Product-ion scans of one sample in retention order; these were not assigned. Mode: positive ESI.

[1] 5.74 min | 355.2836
big peaks: 355.2823 | mid-size peaks: 353.1606

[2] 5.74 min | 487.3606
big peaks: 487.3630 | mid-size peaks: 485.1139 | small peaks: 107.9667, 176.0639, 199.9576, 215.1226, 251.0538, 319.1135, 363.1748

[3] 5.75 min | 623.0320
big peaks: 540.0071, 623.0312 | mid-size peaks: 331.9550, 393.9708, 413.9778, 415.9736, 455.9886, 475.9960, 477.9888, 558.0172 | small peaks: 269.9394, 289.9429, 351.9599, 457.9824, 478.9803, 541.0124, 620.4424

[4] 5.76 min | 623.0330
big peaks: 540.0068, 623.0322 | mid-size peaks: 393.9734, 413.9786, 415.9712, 455.9877, 475.9937, 477.9902, 541.0078, 558.0175 | small peaks: 291.9407, 329.9581, 331.9529, 351.9610, 353.9578, 457.9881, 559.0240, 620.4459

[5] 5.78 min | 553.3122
big peaks: 307.1122, 363.1730 | mid-size peaks: 251.0456, 364.1777, 419.2356 | small peaks: 107.9669, 155.0658, 252.0508, 308.1105, 309.1210, 325.2919, 326.2100, 420.2481, 475.2963, 550.3449, 551.6366

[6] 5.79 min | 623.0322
big peaks: 540.0072, 623.0323 | mid-size peaks: 393.9716, 415.9751, 455.9875, 475.9952, 477.9892, 558.0152 | small peaks: 289.9449, 331.9558, 351.9591, 353.9558, 413.9790, 416.9647, 457.9808, 541.0088, 619.4442, 620.4451

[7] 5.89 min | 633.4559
big peaks: 633.4554 | small peaks: 97.0671, 192.9433, 299.1060, 304.2611, 353.2648

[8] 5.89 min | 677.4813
big peaks: 677.4811 | small peaks: 163.0754, 195.0974, 420.8732, 622.0358

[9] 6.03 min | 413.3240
big peaks: 413.3241 | small peaks: 107.9677, 108.4891

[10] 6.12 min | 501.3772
big peaks: 501.3758 | small peaks: 123.1193, 128.9563, 247.0954, 442.2131, 498.2733, 499.2975

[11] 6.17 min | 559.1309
big peaks: 559.1341 | mid-size peaks: 225.0614, 301.2152, 357.0705 | small peaks: 107.9690, 162.0507, 175.1183, 176.0719, 184.8866, 197.0851, 223.0661, 227.0431, 241.0263, 275.1175, 285.0130, 287.0059, 301.0573, 302.0585, 302.2111, 309.1207, 355.0747, 358.0700

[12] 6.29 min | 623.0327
big peaks: 540.0062, 623.0316 | mid-size peaks: 331.9542, 393.9703, 413.9765, 415.9728, 455.9877, 475.9916, 477.9915, 541.0076, 558.0167 | small peaks: 289.9461, 351.9594, 373.9648, 395.9681, 457.9826, 559.0186

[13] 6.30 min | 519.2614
big peaks: 519.2616 | mid-size peaks: 107.9673 | small peaks: 123.0419, 132.1053, 517.3777

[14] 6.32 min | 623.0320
big peaks: 540.0065, 623.0315 | mid-size peaks: 393.9727, 415.9737, 455.9883, 475.9947, 477.9899, 558.0174 | small peaks: 289.9436, 291.9372, 329.9576, 331.9556, 351.9623, 395.9673, 413.9777, 457.9853, 541.0101, 559.0146

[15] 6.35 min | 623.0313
big peaks: 477.9889, 540.0062, 623.0323 | mid-size peaks: 331.9537, 393.9723, 413.9804, 415.9722, 455.9887, 475.9941, 541.0079, 558.0138 | small peaks: 289.9475, 290.9304, 333.9515, 351.9590, 353.9573, 391.9763, 411.9829, 457.9851, 478.9875

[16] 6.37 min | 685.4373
big peaks: 685.4340 | mid-size peaks: 622.0334 | small peaks: 107.9690, 519.2532, 520.2714

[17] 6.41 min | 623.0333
big peaks: 540.0062, 623.0319 | mid-size peaks: 331.9527, 393.9706, 413.9787, 415.9732, 455.9878, 475.9925, 477.9913, 541.0101, 558.0142 | small peaks: 289.9456, 290.9298, 291.9384, 329.9579, 351.9607, 353.9554, 457.9874, 478.9862, 559.0199

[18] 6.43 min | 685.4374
big peaks: 685.4333 | small peaks: 107.9687, 519.2689

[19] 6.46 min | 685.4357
big peaks: 685.4357 | mid-size peaks: 622.0276 | small peaks: 82.9458, 177.0897, 244.8454, 420.8346, 519.2566, 523.4725

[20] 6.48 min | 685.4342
big peaks: 685.4390 | small peaks: 107.9706, 359.0350, 519.2635, 523.4648, 622.0274

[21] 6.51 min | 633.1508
big peaks: 633.1483 | mid-size peaks: 357.0687 | small peaks: 73.0518, 107.9680, 176.0649, 178.9052, 223.0626, 225.0413, 225.0621, 227.0500, 269.8703, 285.0081, 286.0081, 287.0091, 299.0657, 300.0578, 301.0615, 302.0588, 303.0197, 323.1539, 355.0717, 356.0741, 358.0757, 359.0312, 361.0336, 373.1006, 374.0874, 431.0901

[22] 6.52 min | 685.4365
big peaks: 685.4340 | small peaks: 84.0477, 107.9663, 211.1016, 355.0679, 546.5013, 622.0256, 644.4667

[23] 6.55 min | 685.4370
big peaks: 685.4357 | small peaks: 107.9686, 269.8625, 343.1732, 519.2594, 546.4836, 644.4618

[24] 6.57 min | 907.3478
big peaks: 907.3492 | small peaks: 124.0872, 259.1665, 685.4377, 768.2925, 886.3622, 887.3923

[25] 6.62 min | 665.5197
big peaks: 524.5045, 525.5085 | mid-size peaks: 312.2889, 495.2661, 526.5236, 551.3257 | small peaks: 107.9662, 268.2571, 294.2830, 298.2757, 369.7937, 383.1382, 439.1985, 496.2714, 506.4942, 507.4876, 523.4663, 552.3342, 607.3890, 647.3932, 663.4558

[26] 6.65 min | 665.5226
big peaks: 524.5038, 525.5092 | mid-size peaks: 312.2910, 495.2690, 551.3301, 607.3931 | small peaks: 270.2861, 294.2796, 298.2778, 439.1984, 496.2623, 506.4915, 507.4981, 523.4708, 526.5123, 552.3308, 608.3970, 663.4535

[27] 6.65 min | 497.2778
big peaks: 495.3012 | mid-size peaks: 497.2798 | small peaks: 107.9679, 176.0696, 184.8878, 237.1110, 292.1663, 413.2478, 441.2145

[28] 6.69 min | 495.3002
big peaks: 495.2990 | small peaks: 104.9910, 184.8905, 413.2628, 441.2162, 471.2029

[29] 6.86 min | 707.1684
big peaks: 707.1689 | mid-size peaks: 357.0684 | small peaks: 107.9674, 169.0559, 184.8870, 223.0683, 224.0634, 225.0414, 225.0609, 242.8461, 285.0081, 286.0128, 287.0096, 299.0599, 300.0630, 301.0610, 355.0688, 356.0698, 358.0653, 359.0293, 359.0669, 360.0304, 361.0300, 371.1030, 372.0992, 373.1010, 430.0935, 607.3964

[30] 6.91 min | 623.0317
big peaks: 477.9898, 540.0052, 623.0320 | mid-size peaks: 331.9541, 351.9609, 393.9712, 413.9734, 415.9756, 455.9890, 475.9950, 541.0001, 558.0173 | small peaks: 125.9911, 287.9456, 289.9434, 290.9270, 411.9843

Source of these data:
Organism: Bacteroides thetaiotaomicron
Acquired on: impact HD
Setting: anaerobic
Time: 48 h
Strain: VPI-5482
Extract: methanol-water (1:1)
Treatment: no compound mix (control)
Medium: diluted BHI
Material: bacterial culture
Project: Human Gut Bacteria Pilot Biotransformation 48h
